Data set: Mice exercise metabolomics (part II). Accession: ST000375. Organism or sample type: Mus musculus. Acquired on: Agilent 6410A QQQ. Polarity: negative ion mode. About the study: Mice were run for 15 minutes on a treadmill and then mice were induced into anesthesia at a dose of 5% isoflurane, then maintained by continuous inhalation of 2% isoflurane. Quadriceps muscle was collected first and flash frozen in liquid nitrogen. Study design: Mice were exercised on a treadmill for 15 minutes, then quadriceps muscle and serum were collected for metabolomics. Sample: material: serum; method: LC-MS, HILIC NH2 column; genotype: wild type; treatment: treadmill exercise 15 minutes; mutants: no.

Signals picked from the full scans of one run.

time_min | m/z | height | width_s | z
26.55 | 174.062 | 8.3e2 | 9 | -
26.57 | 414.879 | 8.4e2 | 22 | -
26.59 | 330.923 | 3.6e3 | 34 | -
26.59 | 310.907 | 2.0e3 | 33 | -
26.59 | 59.018 | 1.2e3 | 18 | -
26.60 | 287.919 | 2.0e3 | 30 | -
26.60 | 214.924 | 1.5e3 | 9 | -
26.60 | 196.914 | 1.2e3 | 14 | -
26.60 | 290.910 | 8.5e2 | 18 | -
26.60 | 230.924 | 8.5e2 | 29 | -
26.62 | 233.930 | 3.2e3 | 32 | -
26.62 | 338.901 | 1.5e3 | 43 | -
26.62 | 276.938 | 1.4e3 | 45 | -
26.65 | 136.945 | 4.0e3 | 25 | -
26.65 | 312.917 | 3.9e3 | 13 | -
26.65 | 292.901 | 2.3e3 | 6 | -
26.65 | 311.918 | 1.6e3 | 28 | -
26.65 | 276.941 | 1.3e3 | 28 | -
26.65 | 198.964 | 1.1e3 | 22 | -
26.67 | 195.819 | 1.5e3 | 24 | -
26.67 | 156.955 | 1.4e3 | 10 | -
26.67 | 261.067 | 1.3e3 | 8 | -
26.67 | 274.890 | 1.1e3 | 25 | -
26.69 | 156.952 | 1.5e3 | 21 | -
26.69 | 195.817 | 1.3e3 | 33 | -
26.69 | 198.959 | 1.0e3 | 13 | -
26.70 | 208.081 | 1.3e3 | 16 | -
26.70 | 259.826 | 9.9e2 | 10 | -
26.74 | 299.827 | 1.6e3 | 34 | -
26.74 | 196.910 | 1.4e3 | 26 | -
26.74 | 313.919 | 1.2e3 | 23 | -
26.74 | 171.149 | 1.1e3 | 9 | -
26.74 | 289.914 | 9.5e2 | 12 | -
26.75 | 257.827 | 2.2e3 | 55 | -
26.75 | 197.814 | 1.9e3 | 31 | -
26.75 | 219.856 | 1.4e3 | 12 | -
26.75 | 260.927 | 1.2e3 | 16 | -
26.75 | 162.847 | 1.2e3 | 26 | -
26.75 | 221.850 | 1.1e3 | 17 | -
26.77 | 287.917 | 1.8e3 | 11 | -
26.77 | 219.851 | 1.8e3 | 19 | -
26.77 | 155.953 | 1.6e3 | 27 | -
26.77 | 329.930 | 9.7e2 | 23 | -
26.77 | 339.037 | 9.1e2 | 13 | -
26.80 | 292.899 | 3.0e3 | 18 | -
26.80 | 155.956 | 1.5e3 | 13 | -
26.80 | 505.281 | 1.2e3 | 50 | -
26.80 | 211.940 | 9.1e2 | 27 | -
26.80 | 463.279 | 8.7e2 | 12 | -
26.82 | 194.916 | 1.7e3 | 10 | -
26.82 | 174.066 | 1.4e3 | 23 | -
26.82 | 477.273 | 1.2e3 | 38 | -
26.82 | 263.061 | 9.9e2 | 8 | -
26.82 | 529.296 | 8.9e2 | 29 | -
26.84 | 136.942 | 3.9e3 | 44 | -
26.84 | 176.050 | 2.0e3 | 46 | -
26.84 | 186.981 | 1.2e3 | 32 | -
26.84 | 285.057 | 1.0e3 | 10 | -
26.84 | 517.277 | 8.8e2 | 42 | -
26.85 | 157.128 | 1.6e3 | 33 | -
26.85 | 271.167 | 1.5e3 | 15 | -
26.85 | 607.385 | 8.4e2 | 38 | -
26.87 | 366.894 | 1.4e3 | 58 | -
26.87 | 515.287 | 1.1e3 | 19 | -
26.87 | 470.262 | 1.1e3 | 43 | -
26.87 | 519.276 | 9.5e2 | 26 | -
26.89 | 234.931 | 3.2e3 | 21 | -
26.89 | 233.934 | 3.2e3 | 13 | -
26.89 | 174.964 | 2.9e3 | 26 | -
26.89 | 192.080 | 1.1e3 | 9 | -
26.89 | 434.304 | 1.0e3 | 15 | -
26.89 | 290.915 | 8.5e2 | 15 | -
26.90 | 297.830 | 2.1e3 | 24 | -
26.90 | 661.376 | 1.1e3 | 37 | -
26.90 | 143.114 | 1.1e3 | 19 | -
26.90 | 274.059 | 1.1e3 | 5 | -
26.90 | 289.918 | 1.0e3 | 8 | -
26.92 | 219.854 | 1.4e3 | 8 | -
26.92 | 193.063 | 1.2e3 | 10 | -
26.92 | 156.955 | 1.1e3 | 10 | -
26.92 | 345.096 | 1.1e3 | 17 | -
26.92 | 209.076 | 1.0e3 | 14 | -
26.92 | 259.827 | 1.0e3 | 5 | -
26.92 | 663.352 | 9.1e2 | 23 | -
26.92 | 394.981 | 8.3e2 | 12 | -
26.94 | 444.982 | 1.2e3 | 12 | -
26.94 | 444.248 | 1.1e3 | 14 | -
26.94 | 637.359 | 1.1e3 | 29 | -
26.94 | 515.294 | 1.0e3 | 10 | -
26.94 | 263.065 | 9.5e2 | 5 | -
26.95 | 501.272 | 1.3e3 | 23 | -
26.95 | 280.991 | 1.2e3 | 19 | -
26.95 | 116.968 | 1.1e3 | 52 | -
26.95 | 430.981 | 9.8e2 | 17 | -
26.97 | 261.065 | 2.1e3 | 9 | -
26.97 | 208.080 | 1.7e3 | 14 | -
26.97 | 494.974 | 1.4e3 | 7 | -
26.97 | 155.956 | 1.4e3 | 8 | -
26.97 | 380.982 | 1.1e3 | 30 | -
26.99 | 487.289 | 3.4e3 | 44 | 1
26.99 | 235.190 | 3.1e3 | 16 | -
26.99 | 176.054 | 2.0e3 | 25 | -
26.99 | 449.299 | 1.4e3 | 16 | -
26.99 | 447.284 | 1.1e3 | 10 | -
27.00 | 503.281 | 2.4e3 | 51 | -
27.00 | 285.105 | 1.8e3 | 21 | -
27.00 | 594.965 | 1.4e3 | 11 | -
27.00 | 644.963 | 1.3e3 | 9 | -
27.00 | 449.294 | 1.2e3 | 28 | -
27.00 | 209.073 | 1.1e3 | 20 | -
27.00 | 263.061 | 1.0e3 | 4 | -
27.00 | 544.969 | 1.0e3 | 8 | -
27.00 | 311.914 | 9.8e2 | 33 | -
27.02 | 227.208 | 3.4e3 | 8 | 1
27.02 | 281.255 | 1.7e3 | 6 | 1
27.02 | 407.285 | 9.6e2 | 26 | -
27.02 | 694.959 | 9.6e2 | 17 | -
27.04 | 136.942 | 3.3e3 | 41 | -
27.04 | 958.973 | 1.1e3 | 59 | -
27.05 | 635.361 | 1.7e3 | 40 | -
27.05 | 501.271 | 1.4e3 | 31 | -
27.05 | 241.224 | 1.0e3 | 8 | -
27.05 | 186.978 | 1.0e3 | 8 | -
27.07 | 173.963 | 2.6e3 | 21 | -
27.07 | 134.900 | 1.4e3 | 14 | -
27.07 | 155.953 | 1.1e3 | 36 | -
27.10 | 283.271 | 3.2e3 | 25 | -
27.10 | 156.951 | 1.1e3 | 26 | -
27.10 | 196.909 | 1.1e3 | 11 | -
27.10 | 463.278 | 9.6e2 | 11 | -
27.10 | 965.517 | 9.6e2 | 17 | 1
27.10 | 482.259 | 9.4e2 | 16 | 2
27.17 | 292.897 | 2.4e3 | 48 | -
27.17 | 958.971 | 1.1e3 | 35 | -
27.19 | 227.208 | 1.7e3 | 43 | -
27.19 | 174.065 | 1.2e3 | 39 | -
27.20 | 176.053 | 2.3e3 | 12 | -
27.20 | 248.051 | 1.6e3 | 24 | -
27.20 | 513.300 | 9.7e2 | 43 | -
27.20 | 327.027 | 9.4e2 | 17 | -
27.20 | 444.248 | 9.1e2 | 30 | -
27.22 | 364.894 | 2.5e3 | 121 | 1
27.22 | 174.961 | 2.1e3 | 47 | -
27.22 | 339.039 | 1.5e3 | 131 | -
27.22 | 250.986 | 1.3e3 | 59 | -
27.22 | 221.850 | 1.3e3 | 12 | -
27.24 | 258.928 | 3.9e3 | 43 | -
27.24 | 261.065 | 2.2e3 | 8 | -
27.24 | 433.299 | 1.9e3 | 25 | -
27.24 | 341.036 | 9.0e2 | 19 | -
27.25 | 255.830 | 1.9e3 | 12 | -
27.25 | 219.851 | 1.5e3 | 45 | -
27.25 | 314.911 | 1.3e3 | 11 | -
27.25 | 377.091 | 9.7e2 | 17 | -
27.25 | 447.278 | 9.6e2 | 21 | -
27.25 | 581.376 | 8.4e2 | 31 | -
27.27 | 332.920 | 9.6e2 | 43 | -
27.27 | 212.934 | 8.6e2 | 46 | -
27.27 | 463.279 | 8.3e2 | 13 | -
27.29 | 271.165 | 1.2e3 | 47 | -
27.29 | 192.076 | 1.0e3 | 31 | -
27.29 | 327.023 | 9.2e2 | 76 | -
27.30 | 157.130 | 2.2e3 | 60 | -
27.32 | 325.024 | 2.5e3 | 156 | -
27.32 | 287.917 | 2.0e3 | 85 | -
27.32 | 255.828 | 1.6e3 | 40 | -
27.32 | 196.909 | 1.4e3 | 16 | -
27.32 | 143.114 | 1.1e3 | 18 | -
27.34 | 234.931 | 2.8e3 | 14 | -
27.34 | 177.048 | 1.2e3 | 29 | -
27.35 | 233.930 | 3.4e3 | 36 | -
27.35 | 257.825 | 1.6e3 | 79 | -
27.35 | 272.889 | 1.1e3 | 8 | -
27.37 | 259.928 | 8.6e2 | 26 | -
27.40 | 271.162 | 1.2e3 | 9 | -
27.40 | 209.071 | 1.1e3 | 27 | -
27.40 | 290.912 | 8.7e2 | 12 | -
27.44 | 280.992 | 1.2e3 | 30 | -
27.44 | 195.035 | 1.2e3 | 8 | -
27.44 | 276.936 | 8.4e2 | 17 | -
27.44 | 117.006 | 8.4e2 | 17 | -
27.45 | 256.242 | 8.8e2 | 13 | -
27.47 | 211.936 | 1.1e3 | 13 | -
27.49 | 314.909 | 1.2e3 | 7 | -
27.49 | 377.090 | 9.8e2 | 7 | -
27.52 | 330.923 | 1.8e3 | 9 | -
27.52 | 885.550 | 1.1e3 | 38 | -
27.54 | 310.907 | 1.6e3 | 49 | -
27.54 | 248.051 | 1.3e3 | 10 | -
27.54 | 199.175 | 1.2e3 | 67 | -
27.55 | 285.106 | 2.4e3 | 73 | -
27.59 | 194.913 | 2.7e3 | 51 | -
27.60 | 196.909 | 1.7e3 | 5 | -
27.60 | 156.953 | 8.6e2 | 16 | -
27.62 | 336.905 | 2.6e3 | 46 | -
27.62 | 214.920 | 1.8e3 | 54 | -
27.62 | 280.995 | 9.4e2 | 13 | -
27.64 | 312.913 | 2.6e3 | 35 | -
27.64 | 197.814 | 1.5e3 | 41 | -
27.65 | 366.892 | 1.3e3 | 62 | -
27.67 | 208.079 | 1.6e3 | 6 | -
27.67 | 289.916 | 1.0e3 | 11 | -
27.67 | 256.244 | 9.9e2 | 14 | -
27.67 | 345.098 | 9.0e2 | 16 | -
27.67 | 337.906 | 8.7e2 | 24 | -
27.69 | 177.045 | 1.2e3 | 6 | -
27.69 | 290.915 | 9.3e2 | 15 | -
27.70 | 115.082 | 1.0e3 | 54 | -
27.72 | 134.899 | 1.9e3 | 75 | -
27.72 | 196.912 | 1.2e3 | 16 | -
27.72 | 256.241 | 1.1e3 | 24 | -
27.74 | 265.152 | 2.3e3 | 19 | -
27.74 | 311.912 | 9.7e2 | 40 | -
27.74 | 330.975 | 8.5e2 | 14 | -
27.75 | 261.064 | 2.3e3 | 16 | -
27.77 | 330.927 | 1.7e3 | 20 | -
27.80 | 173.961 | 1.8e3 | 8 | -
27.80 | 209.072 | 1.1e3 | 35 | -
27.80 | 314.909 | 1.1e3 | 8 | -
27.80 | 270.942 | 8.7e2 | 10 | -
27.82 | 336.901 | 2.4e3 | 28 | -
27.82 | 174.958 | 1.8e3 | 17 | -
27.82 | 417.074 | 1.2e3 | 16 | -
27.82 | 186.981 | 9.3e2 | 26 | -
27.82 | 396.866 | 9.3e2 | 14 | -
27.84 | 503.278 | 8.4e2 | 24 | -
27.85 | 171.144 | 1.5e3 | 94 | -
27.85 | 115.080 | 1.3e3 | 20 | -
27.85 | 790.541 | 8.6e2 | 38 | 1
27.85 | 253.022 | 8.4e2 | 7 | -
27.87 | 233.929 | 2.6e3 | 44 | -
27.87 | 211.069 | 8.3e2 | 16 | -
27.89 | 330.981 | 1.0e3 | 10 | -
27.89 | 250.984 | 9.3e2 | 36 | -
27.95 | 136.941 | 2.3e3 | 77 | -
27.95 | 196.907 | 1.3e3 | 18 | -
27.97 | 274.057 | 1.3e3 | 36 | -
27.97 | 271.161 | 9.2e2 | 6 | -
27.99 | 265.151 | 2.1e3 | 7 | -
28.00 | 261.061 | 2.4e3 | 31 | -
28.00 | 330.924 | 1.5e3 | 20 | -
28.00 | 115.084 | 1.0e3 | 10 | -
28.00 | 211.937 | 9.4e2 | 38 | -
28.04 | 195.816 | 1.2e3 | 65 | -
28.07 | 174.962 | 1.4e3 | 11 | -
28.09 | 274.059 | 1.2e3 | 26 | -
28.10 | 193.060 | 1.9e3 | 46 | -
28.12 | 256.242 | 1.2e3 | 22 | -
28.12 | 257.928 | 1.1e3 | 31 | -
28.12 | 155.951 | 9.2e2 | 37 | -
28.15 | 195.038 | 9.0e2 | 40 | -
28.15 | 268.905 | 8.6e2 | 24 | -
28.19 | 248.049 | 1.5e3 | 44 | -
28.19 | 115.080 | 1.2e3 | 20 | -
28.19 | 489.284 | 8.3e2 | 13 | -
28.20 | 177.046 | 1.2e3 | 35 | -
28.20 | 248.047 | 1.2e3 | 16 | -
28.20 | 263.058 | 1.1e3 | 46 | -
28.20 | 271.162 | 9.7e2 | 20 | -
28.20 | 209.068 | 9.6e2 | 8 | -
28.24 | 330.980 | 1.0e3 | 32 | -
28.27 | 272.890 | 1.5e3 | 56 | -
28.27 | 173.963 | 1.5e3 | 66 | -
28.29 | 249.041 | 3.6e3 | 12 | -
28.35 | 193.060 | 1.5e3 | 12 | -
28.35 | 255.827 | 1.3e3 | 75 | -
28.37 | 59.018 | 1.2e3 | 144 | -
28.39 | 314.913 | 1.0e3 | 17 | -
28.40 | 196.909 | 1.2e3 | 88 | -
28.40 | 115.083 | 9.1e2 | 11 | -
28.42 | 336.903 | 2.2e3 | 46 | -
28.45 | 958.975 | 1.3e3 | 74 | -
28.47 | 261.067 | 2.2e3 | 6 | -
28.47 | 417.084 | 1.3e3 | 6 | -
28.52 | 256.241 | 1.3e3 | 75 | -
28.55 | 199.174 | 1.2e3 | 26 | -
28.55 | 248.050 | 1.2e3 | 6 | -
28.55 | 121.033 | 9.3e2 | 11 | -
28.57 | 285.106 | 2.6e3 | 6 | 1
28.57 | 263.059 | 1.2e3 | 26 | -
28.57 | 219.850 | 8.8e2 | 20 | -
28.59 | 143.112 | 1.4e3 | 25 | -
28.60 | 724.990 | 1.2e3 | 128 | -
28.60 | 233.044 | 9.2e2 | 12 | -
28.60 | 487.287 | 8.6e2 | 62 | -
28.62 | 297.825 | 9.7e2 | 8 | -
28.65 | 248.046 | 1.4e3 | 12 | -
28.65 | 241.222 | 9.1e2 | 34 | -
28.65 | 250.988 | 8.5e2 | 7 | -
28.67 | 330.924 | 1.7e3 | 107 | -
28.67 | 235.187 | 1.4e3 | 22 | -
28.69 | 287.917 | 1.5e3 | 21 | -
28.69 | 257.824 | 9.9e2 | 15 | -
28.69 | 293.180 | 8.8e2 | 21 | -
28.69 | 712.488 | 8.4e2 | 44 | -
28.70 | 177.046 | 1.4e3 | 41 | -
28.70 | 129.095 | 9.3e2 | 11 | -
28.72 | 208.076 | 2.2e3 | 104 | -
28.72 | 174.960 | 1.3e3 | 23 | -
28.72 | 199.809 | 8.8e2 | 22 | -
28.74 | 257.928 | 8.7e2 | 18 | -
28.75 | 272.890 | 1.7e3 | 47 | -
28.75 | 195.040 | 9.3e2 | 15 | -
28.75 | 285.053 | 9.0e2 | 8 | -
28.82 | 265.152 | 2.6e3 | 75 | -
28.82 | 364.897 | 1.3e3 | 7 | -
28.82 | 214.918 | 1.0e3 | 21 | -
28.82 | 327.022 | 8.7e2 | 45 | -
28.85 | 330.985 | 9.7e2 | 8 | -
28.87 | 177.049 | 1.4e3 | 11 | -
28.89 | 268.161 | 8.5e2 | 25 | -
28.92 | 292.901 | 1.2e3 | 6 | -
28.92 | 248.053 | 1.1e3 | 7 | -
28.94 | 312.912 | 2.2e3 | 146 | -
28.97 | 208.079 | 2.2e3 | 11 | -
28.97 | 173.966 | 1.4e3 | 17 | -
28.97 | 199.177 | 1.1e3 | 15 | -
28.99 | 115.081 | 1.4e3 | 88 | -
29.02 | 257.822 | 1.2e3 | 30 | -
29.04 | 214.919 | 8.9e2 | 7 | -
29.05 | 119.036 | 2.3e3 | 18 | -
29.05 | 310.908 | 1.1e3 | 39 | -
29.07 | 157.128 | 2.6e3 | 66 | -
29.07 | 339.042 | 1.3e3 | 14 | -
29.09 | 233.931 | 1.9e3 | 12 | -
29.09 | 330.980 | 1.0e3 | 51 | -
29.09 | 280.990 | 8.7e2 | 25 | -
29.10 | 194.911 | 3.4e3 | 119 | -
29.10 | 208.076 | 1.9e3 | 23 | -
29.10 | 248.048 | 1.4e3 | 13 | -
29.10 | 234.011 | 8.5e2 | 20 | -
29.12 | 171.144 | 2.1e3 | 58 | -
29.14 | 209.937 | 1.3e3 | 9 | -
29.15 | 292.896 | 1.3e3 | 40 | -
29.15 | 271.161 | 9.1e2 | 15 | -
29.17 | 283.270 | 2.9e3 | 31 | -
29.17 | 209.940 | 1.7e3 | 49 | -
29.17 | 199.175 | 1.3e3 | 22 | -
29.19 | 364.891 | 1.1e3 | 12 | -
29.19 | 726.496 | 9.4e2 | 41 | -
29.20 | 248.046 | 1.2e3 | 11 | -
29.20 | 199.809 | 1.0e3 | 22 | -
29.20 | 494.974 | 8.4e2 | 36 | -
29.22 | 258.924 | 2.6e3 | 7 | -
29.22 | 310.902 | 9.1e2 | 7 | -
29.22 | 380.979 | 8.9e2 | 58 | -
29.22 | 366.888 | 8.5e2 | 31 | -
29.22 | 341.035 | 8.5e2 | 25 | -
29.25 | 233.929 | 2.4e3 | 39 | -
29.25 | 345.094 | 1.1e3 | 21 | -
29.25 | 738.506 | 1.0e3 | 12 | 1
29.27 | 724.488 | 1.3e3 | 124 | -
29.30 | 272.889 | 1.6e3 | 40 | -
29.30 | 339.038 | 1.5e3 | 67 | -
29.30 | 725.999 | 1.4e3 | 135 | -
29.32 | 364.895 | 1.1e3 | 21 | -
29.34 | 283.268 | 3.1e3 | 37 | -
29.35 | 176.049 | 2.9e3 | 52 | -
29.35 | 725.495 | 1.8e3 | 128 | -
29.35 | 417.077 | 1.5e3 | 191 | 1
29.35 | 143.110 | 1.4e3 | 25 | -
29.35 | 287.917 | 1.4e3 | 41 | -
29.37 | 227.206 | 1.9e3 | 125 | -
29.39 | 157.130 | 2.7e3 | 9 | -
29.40 | 272.886 | 1.7e3 | 17 | -
29.45 | 275.109 | 8.3e2 | 29 | -
29.47 | 234.927 | 1.9e3 | 58 | -
29.47 | 274.057 | 1.3e3 | 75 | -
29.49 | 154.952 | 4.2e3 | 18 | -
29.49 | 325.022 | 1.6e3 | 20 | -
29.49 | 199.175 | 9.8e2 | 5 | -
29.49 | 234.007 | 9.7e2 | 23 | -
29.49 | 192.074 | 8.8e2 | 50 | -
29.49 | 195.038 | 8.6e2 | 10 | -
29.50 | 193.059 | 2.1e3 | 73 | -
29.50 | 143.112 | 1.7e3 | 29 | -
29.50 | 209.072 | 1.5e3 | 60 | -
29.52 | 162.843 | 9.6e2 | 11 | -
29.52 | 275.114 | 9.5e2 | 18 | -
29.52 | 280.991 | 9.2e2 | 5 | -
29.55 | 726.502 | 1.0e3 | 68 | -
29.55 | 241.223 | 9.5e2 | 16 | -
29.55 | 284.272 | 9.3e2 | 12 | -
29.55 | 199.811 | 9.3e2 | 10 | -
29.55 | 129.098 | 8.8e2 | 6 | -
29.57 | 997.014 | 1.4e3 | 200 | -
29.60 | 134.899 | 2.1e3 | 72 | -
29.62 | 325.027 | 1.6e3 | 7 | -
29.64 | 285.104 | 3.1e3 | 73 | -
29.64 | 157.129 | 2.2e3 | 12 | -
29.64 | 263.059 | 1.5e3 | 73 | -
29.64 | 115.083 | 1.4e3 | 10 | -
29.64 | 230.990 | 8.6e2 | 23 | -
29.65 | 271.088 | 1.1e3 | 26 | -
29.67 | 235.185 | 1.3e3 | 23 | -
29.70 | 336.902 | 1.9e3 | 45 | -
29.72 | 364.892 | 1.6e3 | 96 | -
29.74 | 194.909 | 2.7e3 | 6 | -
29.74 | 157.126 | 2.6e3 | 4 | -
29.74 | 209.070 | 1.2e3 | 5 | -
